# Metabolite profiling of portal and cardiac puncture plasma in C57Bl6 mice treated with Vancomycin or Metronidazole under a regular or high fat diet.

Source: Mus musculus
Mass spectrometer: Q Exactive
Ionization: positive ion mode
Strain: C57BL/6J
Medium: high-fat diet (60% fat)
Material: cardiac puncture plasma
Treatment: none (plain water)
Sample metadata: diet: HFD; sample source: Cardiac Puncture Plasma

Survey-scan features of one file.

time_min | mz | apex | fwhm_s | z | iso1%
6.04 | 434.153 | 2.3e5 | 3 | 1 | 33
6.04 | 391.072 | 1.8e5 | 3 | - | -
6.04 | 96.769 | 1.7e5 | 4 | - | -
6.05 | 231.115 | 6.6e5 | 61 | - | -
6.05 | 773.154 | 4.7e5 | 3 | 1 | 40
6.05 | 195.148 | 4.2e5 | 3 | - | -
6.05 | 306.240 | 2.3e5 | 3 | - | -
6.05 | 139.020 | 2.1e5 | 3 | - | -
6.06 | 409.063 | 1.1e6 | 3 | 1 | 17
6.06 | 425.037 | 5.1e5 | 3 | - | -
6.06 | 135.101 | 2.6e5 | 10 | - | -
6.07 | 302.212 | 1.5e6 | 3 | 1 | 19
6.07 | 157.169 | 2.0e5 | 4 | - | -
6.08 | 163.132 | 6.8e5 | 72 | - | -
6.08 | 437.158 | 5.8e5 | 3 | 1 | 32
6.08 | 637.463 | 4.3e5 | 4 | 2 | 77
6.08 | 295.285 | 2.5e5 | 3 | - | -
6.08 | 319.220 | 2.4e5 | 4 | - | -
6.08 | 122.096 | 3.6e5 | 15 | - | -
6.09 | 228.267 | 4.0e5 | 3 | 1 | 18
6.09 | 250.078 | 1.1e6 | 6 | 1 | 10
6.09 | 183.091 | 1.8e5 | 3 | - | -
6.10 | 173.077 | 3.2e5 | 6 | - | -
6.11 | 432.277 | 1.6e6 | 5 | 1 | 24
6.11 | 300.197 | 1.4e6 | 3 | 1 | 16
6.11 | 202.052 | 4.7e5 | 4 | 1 | 8
6.11 | 171.185 | 1.9e5 | 30 | - | -
6.11 | 173.106 | 1.4e6 | 1 | - | -
6.11 | 212.200 | 3.0e5 | 3 | - | -
6.12 | 430.227 | 8.6e5 | 3 | 1 | 19
6.12 | 124.086 | 4.7e5 | 28 | - | -
6.12 | 477.167 | 4.1e5 | 3 | 1 | 18
6.12 | 300.287 | 3.6e5 | 4 | 1 | 20
6.12 | 274.089 | 2.6e5 | 3 | 1 | 20
6.13 | 228.096 | 2.0e6 | 3 | 1 | 8
6.13 | 132.076 | 7.4e5 | 1 | - | -
6.13 | 206.080 | 4.0e5 | 3 | 1 | 11
6.13 | 628.323 | 2.8e5 | 3 | 1 | 39
6.13 | 147.076 | 2.7e5 | 1 | - | -
6.13 | 118.086 | 2.6e5 | 3 | - | -
6.13 | 208.117 | 2.6e5 | 2 | - | -
6.13 | 162.075 | 2.6e5 | 2 | - | -
6.13 | 342.137 | 2.2e5 | 2 | - | -
6.13 | 203.052 | 1.8e5 | 2 | - | -
6.13 | 173.106 | 2.4e6 | 2 | - | -
6.13 | 136.075 | 2.8e5 | 4 | - | -
6.15 | 174.110 | 2.7e5 | 3 | - | -
6.15 | 521.254 | 1.7e5 | 5 | - | -
6.15 | 81.017 | 1.1e6 | 1 | - | -
6.16 | 516.298 | 1.0e6 | 6 | 1 | 26
6.16 | 102.127 | 6.5e5 | 15 | - | -
6.16 | 198.184 | 4.7e5 | 75 | - | -
6.16 | 292.225 | 2.4e5 | 3 | 1 | 18
6.16 | 623.447 | 2.0e5 | 4 | 2 | 73
6.16 | 144.981 | 2.0e6 | 16 | 1 | 6
6.16 | 124.075 | 4.8e5 | 3 | 1 | 8
6.17 | 264.078 | 8.8e5 | 3 | 1 | 14
6.17 | 360.147 | 4.7e5 | 3 | 1 | 12
6.17 | 280.073 | 2.3e5 | 2 | - | -
6.17 | 81.017 | 1.1e6 | 3 | - | -
6.17 | 127.072 | 7.5e5 | 3 | - | -
6.17 | 274.181 | 6.3e5 | 2 | 1 | 13
6.17 | 199.062 | 2.5e5 | 4 | - | -
6.18 | 86.059 | 6.6e5 | 4 | - | -
6.18 | 101.070 | 5.0e5 | 17 | - | -
6.18 | 232.062 | 1.4e6 | 3 | - | -
6.19 | 189.122 | 8.5e5 | 2 | - | -
6.19 | 255.078 | 7.5e5 | 2 | - | -
6.20 | 354.135 | 7.9e5 | 2 | - | -
6.20 | 474.202 | 6.6e5 | 2 | - | -
6.20 | 253.116 | 6.0e5 | 2 | - | -
6.20 | 659.475 | 4.8e5 | 2 | 2 | 52
6.20 | 343.121 | 1.4e6 | 3 | - | -
6.20 | 546.162 | 8.9e5 | 2 | - | -
6.20 | 203.970 | 7.1e5 | 1 | - | -
6.21 | 123.060 | 1.2e6 | 4 | - | -
6.21 | 160.107 | 4.3e5 | 1 | - | -
6.21 | 369.381 | 1.6e6 | 2 | - | -
6.21 | 78.045 | 1.1e6 | 2 | - | -
6.21 | 144.080 | 1.1e6 | 4 | - | -
6.22 | 77.037 | 1.3e6 | 3 | - | -
6.23 | 160.109 | 1.8e6 | 4 | - | -
6.23 | 246.071 | 1.3e6 | 3 | - | -
6.23 | 208.042 | 1.8e6 | 2 | - | -
6.23 | 107.048 | 8.9e5 | 2 | - | -
6.24 | 160.050 | 7.0e5 | 5 | - | -
6.24 | 118.064 | 2.5e6 | 3 | - | -
6.24 | 160.167 | 7.2e5 | 3 | - | -
6.25 | 120.056 | 7.2e5 | 3 | - | -
6.25 | 91.053 | 1.8e6 | 2 | - | -
6.25 | 640.444 | 1.2e6 | 5 | - | -
6.26 | 581.085 | 1.4e6 | 1 | - | -
6.27 | 160.109 | 1.1e6 | 2 | - | -
6.27 | 580.090 | 1.5e6 | 2 | - | -
6.28 | 354.135 | 3.7e5 | 2 | - | -
6.28 | 773.069 | 1.0e6 | 3 | - | -
6.29 | 127.021 | 2.3e6 | 4 | - | -
6.29 | 628.072 | 1.1e6 | 2 | - | -
6.29 | 130.158 | 1.0e6 | 8 | - | -
6.29 | 194.036 | 6.2e5 | 2 | - | -
6.29 | 127.018 | 1.2e6 | 4 | - | -
6.29 | 751.088 | 9.7e5 | 2 | - | -
6.29 | 211.062 | 6.7e5 | 2 | - | -
6.29 | 271.272 | 6.4e5 | 2 | - | -
6.29 | 168.043 | 4.8e5 | 2 | - | -
6.30 | 143.048 | 1.2e6 | 3 | - | -
6.30 | 378.044 | 4.9e5 | 2 | - | -
6.30 | 278.209 | 3.6e5 | 1 | - | -
6.30 | 204.008 | 2.1e5 | 1 | - | -
6.30 | 398.030 | 1.8e6 | 4 | - | -
6.30 | 523.045 | 1.3e6 | 3 | - | -
6.30 | 221.090 | 9.0e5 | 2 | - | -
6.30 | 333.124 | 6.2e5 | 2 | - | -
6.30 | 627.077 | 6.1e5 | 2 | - | -
6.30 | 239.147 | 6.0e5 | 9 | - | -
6.30 | 319.109 | 5.8e5 | 4 | - | -
6.30 | 518.089 | 4.2e5 | 2 | - | -
6.30 | 158.026 | 9.2e5 | 23 | - | -
6.30 | 273.017 | 6.7e5 | 3 | - | -
6.30 | 681.488 | 4.0e5 | 2 | 2 | 51
6.30 | 140.999 | 3.6e5 | 19 | - | -
6.30 | 309.178 | 3.2e5 | 2 | - | -
6.30 | 123.091 | 2.5e5 | 18 | - | -
6.31 | 198.184 | 5.6e5 | 20 | - | -
6.31 | 83.060 | 5.0e5 | 17 | - | -
6.31 | 230.063 | 2.5e5 | 2 | - | -
6.31 | 254.034 | 2.1e5 | 2 | - | -
6.31 | 171.079 | 1.8e5 | 1 | - | -
6.32 | 286.272 | 5.1e5 | 3 | - | -
6.32 | 331.121 | 1.8e5 | 2 | - | -
6.32 | 503.293 | 1.1e6 | 3 | - | -
6.32 | 341.081 | 2.8e5 | 3 | - | -
6.32 | 278.123 | 2.5e5 | 3 | - | -
6.32 | 130.060 | 2.3e5 | 4 | - | -
6.33 | 146.979 | 6.6e5 | 16 | - | -
6.33 | 199.041 | 2.4e5 | 3 | - | -
6.34 | 169.985 | 9.3e5 | 3 | - | -
6.34 | 87.055 | 2.0e5 | 3 | - | -
6.34 | 80.024 | 4.3e5 | 16 | - | -
6.34 | 257.093 | 4.1e5 | 3 | - | -
6.34 | 126.054 | 1.8e5 | 10 | - | -
6.34 | 256.174 | 1.7e5 | 6 | - | -
6.34 | 145.169 | 1.8e5 | 3 | - | -
6.35 | 173.164 | 6.4e5 | 4 | 1 | 12
6.35 | 151.096 | 5.9e5 | 17 | - | -
6.35 | 141.065 | 4.0e5 | 3 | - | -
6.35 | 240.179 | 2.2e5 | 4 | - | -
6.35 | 142.158 | 2.0e5 | 3 | - | -
6.35 | 457.310 | 1.9e5 | 3 | 1 | 47
6.35 | 476.303 | 1.5e6 | 4 | 1 | 25
6.35 | 195.122 | 9.9e5 | 18 | - | -
6.35 | 438.295 | 3.9e5 | 2 | 1 | 26
6.35 | 132.101 | 3.8e5 | 4 | - | -
6.35 | 220.107 | 2.7e5 | 3 | - | -
6.35 | 349.047 | 1.8e5 | 3 | - | -
6.36 | 423.268 | 8.6e5 | 3 | 1 | 23
6.36 | 143.081 | 1.9e5 | 3 | - | -
6.36 | 327.065 | 2.3e6 | 4 | 1 | 14
6.36 | 265.080 | 2.0e5 | 4 | - | -
6.36 | 100.111 | 1.8e5 | 5 | - | -
6.36 | 259.073 | 1.8e5 | 3 | - | -
6.36 | 80.020 | 1.7e5 | 8 | - | -
6.37 | 349.119 | 2.3e5 | 3 | - | -
6.37 | 528.296 | 2.1e5 | 2 | - | -
6.37 | 100.075 | 2.0e5 | 9 | - | -
6.37 | 667.473 | 1.7e5 | 3 | 2 | 66
6.37 | 205.047 | 4.5e5 | 5 | - | -
6.37 | 255.078 | 2.2e5 | 3 | - | -
6.37 | 275.169 | 2.1e5 | 3 | - | -
6.37 | 103.053 | 1.7e5 | 3 | - | -
6.38 | 548.272 | 2.7e5 | 3 | 1 | 35
6.38 | 300.199 | 2.2e5 | 17 | - | -
6.38 | 104.061 | 6.1e5 | 2 | - | -
6.38 | 481.259 | 1.7e5 | 3 | - | -
6.38 | 177.101 | 2.6e6 | 3 | 1 | 11
6.38 | 175.086 | 7.2e5 | 3 | - | -
6.38 | 561.327 | 4.1e5 | 6 | - | -
6.38 | 114.091 | 1.9e5 | 16 | - | -
6.39 | 281.111 | 2.7e6 | 3 | 1 | 17
6.39 | 244.081 | 1.1e6 | 5 | - | -
6.39 | 606.136 | 6.5e5 | 4 | - | -
6.39 | 191.081 | 3.2e5 | 5 | - | -
6.39 | 227.055 | 2.9e5 | 5 | - | -
6.39 | 103.053 | 2.7e5 | 2 | - | -
6.39 | 296.093 | 2.0e5 | 4 | - | -
6.39 | 786.592 | 1.8e5 | 2 | - | -
6.39 | 221.090 | 6.5e5 | 3 | 1 | 17
6.40 | 226.052 | 2.7e6 | 5 | - | -
6.40 | 604.141 | 2.5e6 | 3 | 1 | 32
6.40 | 560.324 | 1.4e6 | 6 | - | -
6.40 | 121.064 | 1.0e6 | 3 | 1 | 9
6.40 | 203.052 | 7.7e5 | 5 | - | -
6.40 | 138.090 | 5.9e5 | 4 | 1 | 6
6.40 | 565.279 | 5.0e5 | 5 | - | -
6.40 | 122.096 | 3.3e5 | 17 | - | -
6.40 | 524.272 | 3.0e5 | 3 | - | -
6.40 | 703.501 | 2.4e5 | 3 | 2 | 89
6.40 | 220.062 | 1.8e5 | 3 | - | -
6.41 | 425.078 | 1.8e6 | 4 | 1 | 17
6.41 | 215.092 | 1.8e6 | 23 | - | -
6.41 | 626.122 | 5.9e5 | 3 | - | -
6.41 | 607.140 | 2.3e5 | 2 | - | -
6.41 | 128.070 | 2.0e5 | 6 | - | -
6.41 | 504.304 | 5.6e5 | 4 | 1 | 39
6.42 | 204.056 | 1.0e6 | 5 | - | -
6.42 | 121.087 | 2.8e5 | 4 | - | -
6.42 | 103.053 | 2.2e5 | 2 | - | -
6.42 | 258.190 | 2.1e5 | 3 | - | -
6.42 | 627.124 | 1.9e5 | 4 | - | -
6.42 | 427.074 | 1.8e5 | 3 | - | -
6.42 | 261.129 | 1.7e5 | 3 | - | -
6.42 | 480.306 | 2.6e6 | 3 | 1 | 25
6.42 | 193.096 | 7.8e5 | 4 | 1 | 12
6.42 | 318.179 | 2.1e5 | 3 | - | -
6.42 | 316.209 | 1.9e5 | 3 | - | -
6.42 | 128.081 | 1.8e5 | 3 | - | -
6.43 | 205.096 | 5.2e5 | 3 | 1 | 8
6.43 | 244.225 | 3.8e5 | 2 | - | -
6.43 | 512.464 | 2.9e5 | 2 | 1 | 41
6.43 | 308.192 | 2.0e5 | 4 | - | -
6.43 | 468.305 | 1.8e5 | 4 | - | -
6.43 | 246.015 | 1.1e6 | 6 | 1 | 9
6.43 | 447.060 | 1.7e5 | 3 | - | -
6.44 | 272.231 | 2.9e5 | 2 | - | -
6.44 | 217.103 | 2.9e5 | 8 | - | -
6.44 | 264.050 | 5.5e5 | 3 | - | -
6.44 | 277.174 | 3.7e5 | 3 | - | -
6.44 | 139.122 | 1.9e5 | 5 | - | -
6.46 | 500.272 | 4.4e5 | 4 | - | -
6.46 | 285.288 | 3.3e5 | 3 | 1 | 25
6.46 | 315.135 | 6.5e5 | 4 | - | -
6.47 | 441.279 | 3.4e5 | 3 | 1 | 13
6.47 | 443.294 | 1.4e6 | 3 | 1 | 22
6.47 | 476.272 | 9.7e5 | 3 | 1 | 28
6.47 | 385.376 | 8.1e5 | 3 | 1 | 25
6.47 | 204.058 | 3.7e5 | 7 | - | -
6.47 | 116.106 | 2.6e5 | 5 | - | -
6.47 | 220.135 | 2.2e5 | 4 | - | -
6.48 | 762.459 | 5.2e5 | 2 | 1 | 42
6.48 | 120.080 | 1.3e6 | 3 | - | -
6.48 | 639.331 | 6.5e5 | 2 | 1 | 30
6.48 | 617.349 | 3.8e5 | 3 | 1 | 44
6.48 | 430.308 | 3.7e5 | 6 | - | -
6.48 | 410.291 | 3.5e5 | 6 | - | -
6.48 | 77.293 | 2.8e5 | 3 | - | -
6.49 | 449.281 | 1.8e6 | 5 | - | -
6.49 | 391.281 | 2.7e5 | 18 | - | -
6.49 | 661.312 | 1.8e5 | 2 | - | -
6.49 | 90.275 | 1.9e5 | 2 | - | -
6.49 | 725.513 | 1.7e5 | 3 | 2 | 85
6.50 | 156.137 | 3.7e5 | 4 | - | -
6.50 | 116.106 | 2.1e5 | 5 | - | -
6.50 | 86.095 | 1.7e5 | 1 | - | -
6.50 | 409.288 | 1.7e6 | 6 | - | -
6.50 | 353.142 | 8.6e5 | 4 | - | -
6.50 | 128.106 | 4.2e5 | 7 | - | -
6.50 | 373.123 | 2.8e5 | 3 | 1 | 17
6.50 | 264.194 | 2.4e5 | 4 | - | -
6.50 | 218.047 | 2.0e5 | 3 | - | -
6.50 | 675.432 | 1.7e5 | 5 | - | -
6.51 | 171.148 | 1.4e6 | 5 | 1 | 13
6.51 | 163.132 | 7.2e5 | 20 | - | -
6.51 | 216.084 | 6.9e5 | 19 | - | -
6.51 | 214.154 | 5.3e5 | 5 | 2 | 23
6.51 | 450.285 | 4.1e5 | 5 | - | -
6.51 | 254.196 | 1.7e5 | 5 | - | -
6.51 | 272.206 | 6.9e5 | 5 | 1 | 15
6.51 | 86.096 | 2.3e5 | 1 | - | -
6.52 | 156.101 | 4.7e5 | 5 | 1 | 7
6.52 | 106.823 | 2.9e5 | 6 | - | -
6.52 | 102.127 | 1.1e6 | 15 | - | -
6.52 | 101.070 | 7.9e5 | 18 | - | -
6.52 | 100.111 | 6.5e5 | 4 | - | -
6.52 | 146.153 | 3.9e5 | 3 | 1 | 8
6.52 | 173.077 | 3.5e5 | 5 | - | -
6.52 | 365.113 | 1.9e5 | 3 | - | -
6.53 | 394.182 | 6.5e5 | 6 | 1 | 17
6.54 | 102.127 | 1.3e6 | 4 | - | -
6.54 | 136.047 | 1.1e6 | 1 | - | -
6.54 | 124.086 | 5.2e5 | 17 | - | -
6.54 | 90.976 | 4.8e5 | 9 | - | -
6.54 | 171.185 | 2.4e5 | 17 | - | -
6.54 | 205.047 | 1.7e5 | 5 | - | -
6.55 | 115.069 | 1.4e6 | 1 | - | -
6.55 | 399.305 | 7.2e5 | 3 | 1 | 21
6.55 | 357.345 | 5.7e5 | 3 | - | -
6.56 | 200.073 | 7.6e5 | 3 | 1 | 10
6.56 | 158.153 | 2.3e5 | 4 | - | -
6.56 | 147.091 | 1.9e5 | 3 | - | -
6.56 | 240.179 | 1.8e5 | 5 | - | -
6.57 | 201.068 | 3.3e5 | 3 | - | -
6.57 | 520.330 | 1.0e6 | 3 | 1 | 23
6.57 | 86.071 | 4.2e5 | 3 | - | -
6.57 | 376.163 | 2.9e5 | 3 | - | -
6.57 | 245.184 | 2.2e5 | 3 | - | -
6.57 | 354.297 | 2.0e5 | 2 | 2 | 30
6.58 | 790.565 | 2.1e6 | 2 | 1 | 46
6.58 | 249.105 | 1.3e6 | 3 | 1 | 7
6.58 | 790.602 | 1.0e6 | 3 | 1 | 60
6.58 | 115.062 | 7.6e5 | 3 | 1 | 4
6.58 | 289.044 | 7.5e5 | 3 | 1 | 10
6.58 | 160.132 | 4.0e5 | 3 | 1 | 14
6.58 | 456.402 | 2.8e5 | 3 | 1 | 31
6.58 | 467.240 | 1.7e5 | 2 | - | -
6.59 | 604.350 | 8.6e5 | 4 | 1 | 29
6.59 | 489.222 | 3.6e5 | 3 | 1 | 26
6.59 | 354.182 | 1.3e6 | 3 | 1 | 20
6.59 | 766.602 | 4.0e5 | 3 | 1 | 55
6.59 | 454.386 | 2.1e5 | 3 | 1 | 41
6.59 | 286.127 | 1.8e5 | 3 | - | -
6.59 | 350.179 | 1.8e5 | 2 | 1 | 11
6.60 | 280.073 | 4.0e5 | 3 | 1 | 14
6.60 | 372.161 | 1.7e5 | 2 | - | -
6.60 | 766.567 | 2.4e6 | 3 | 1 | 47
6.60 | 415.300 | 3.9e5 | 3 | 1 | 27
6.60 | 340.282 | 1.7e5 | 3 | 2 | 70
6.60 | 259.103 | 2.4e5 | 3 | 1 | 8
6.60 | 89.615 | 2.1e5 | 3 | - | -
6.61 | 89.616 | 2.4e5 | 2 | - | -
6.62 | 794.597 | 2.4e6 | 4 | 1 | 51
6.62 | 86.948 | 8.0e5 | 1 | - | -
6.62 | 427.386 | 3.2e5 | 3 | 1 | 29
6.62 | 89.617 | 3.2e5 | 2 | - | -
6.62 | 448.339 | 1.7e5 | 3 | 1 | 32
6.64 | 796.576 | 2.2e6 | 3 | 1 | 53
6.64 | 157.075 | 1.9e5 | 4 | - | -
6.64 | 792.582 | 1.6e6 | 3 | 1 | 48
6.64 | 796.612 | 1.0e6 | 4 | 1 | 55
6.64 | 146.091 | 4.0e5 | 3 | - | -
6.64 | 87.173 | 3.7e5 | 2 | - | -
6.65 | 792.545 | 4.7e5 | 3 | 1 | 44
6.65 | 146.059 | 3.4e5 | 3 | - | -
6.65 | 227.077 | 2.8e5 | 3 | - | -
6.65 | 249.059 | 1.7e5 | 3 | - | -
6.65 | 159.091 | 6.5e5 | 3 | 1 | 13
6.65 | 87.171 | 3.9e5 | 3 | - | -
6.65 | 118.064 | 2.6e5 | 15 | - | -
6.65 | 206.093 | 2.0e5 | 3 | - | -
6.65 | 132.080 | 2.0e5 | 3 | - | -
6.66 | 87.060 | 2.0e6 | 2 | - | -
6.66 | 195.638 | 4.4e5 | 2 | - | -
6.66 | 794.560 | 2.6e5 | 4 | - | -
6.66 | 329.314 | 4.2e5 | 3 | 1 | 25
6.66 | 778.531 | 2.8e5 | 4 | 1 | 46
6.67 | 428.371 | 9.9e5 | 3 | 1 | 35
6.67 | 195.889 | 1.7e5 | 3 | - | -
6.67 | 87.508 | 1.2e6 | 1 | - | -
6.67 | 768.547 | 4.7e5 | 3 | 1 | 57
6.68 | 426.355 | 1.9e6 | 3 | 1 | 27
6.68 | 742.570 | 6.0e5 | 3 | - | -
6.68 | 798.589 | 5.2e5 | 6 | 1 | 42
6.69 | 87.174 | 1.5e6 | 3 | - | -
6.69 | 87.172 | 9.6e5 | 3 | - | -
6.69 | 743.573 | 3.6e5 | 3 | 1 | 71
6.69 | 754.530 | 2.6e5 | 4 | - | -
6.69 | 196.897 | 2.3e5 | 3 | - | -
6.70 | 84.283 | 1.6e6 | 1 | - | -
6.70 | 84.282 | 1.0e6 | 1 | - | -
6.70 | 196.646 | 5.9e5 | 3 | - | -
6.70 | 87.619 | 5.2e5 | 4 | - | -
6.70 | 117.065 | 3.4e5 | 3 | - | -
6.70 | 87.733 | 2.3e5 | 3 | - | -
6.70 | 770.561 | 7.2e5 | 4 | - | -
6.70 | 87.622 | 5.0e5 | 3 | - | -
6.70 | 301.119 | 3.0e5 | 3 | - | -
6.71 | 84.393 | 9.7e5 | 1 | - | -
6.71 | 209.091 | 3.6e5 | 3 | - | -
6.71 | 771.600 | 2.4e5 | 5 | - | -
6.71 | 399.355 | 2.1e5 | 3 | - | -
6.72 | 771.565 | 4.2e5 | 3 | - | -
6.72 | 193.095 | 1.7e5 | 1 | - | -
6.72 | 84.507 | 2.0e6 | 2 | - | -
6.72 | 84.059 | 2.4e5 | 5 | - | -
6.73 | 424.339 | 3.6e5 | 5 | - | -
6.73 | 84.730 | 2.2e5 | 3 | - | -
6.74 | 759.637 | 1.0e6 | 5 | - | -
6.75 | 87.398 | 1.4e6 | 2 | - | -
6.75 | 84.505 | 8.0e5 | 4 | - | -
6.75 | 774.629 | 2.9e5 | 5 | - | -
6.75 | 270.216 | 2.7e5 | 3 | - | -
6.76 | 189.639 | 8.3e5 | 5 | 2 | 12
6.76 | 160.111 | 1.7e5 | 3 | - | -
6.76 | 84.507 | 2.3e6 | 4 | - | -
6.76 | 84.619 | 1.2e6 | 5 | - | -
6.76 | 160.112 | 1.7e5 | 3 | - | -
6.76 | 184.072 | 1.4e6 | 12 | - | -
6.76 | 746.562 | 1.2e6 | 4 | 1 | 50
6.76 | 745.587 | 1.2e6 | 3 | - | -
6.76 | 84.617 | 5.8e5 | 5 | - | -
6.76 | 189.889 | 3.3e5 | 5 | - | -
6.77 | 400.339 | 2.2e6 | 3 | 1 | 27
6.77 | 744.547 | 2.3e6 | 3 | 1 | 46
6.77 | 770.053 | 2.7e5 | 1 | 1 | 70
6.78 | 744.584 | 1.9e6 | 3 | - | -
6.78 | 781.045 | 2.6e5 | 4 | - | -
6.78 | 81.393 | 2.0e5 | 3 | - | -
6.78 | 763.592 | 2.6e6 | 5 | 1 | 22
6.78 | 730.532 | 2.0e6 | 3 | 1 | 47
6.78 | 81.616 | 6.6e5 | 1 | - | -
6.78 | 778.528 | 1.9e5 | 1 | - | -
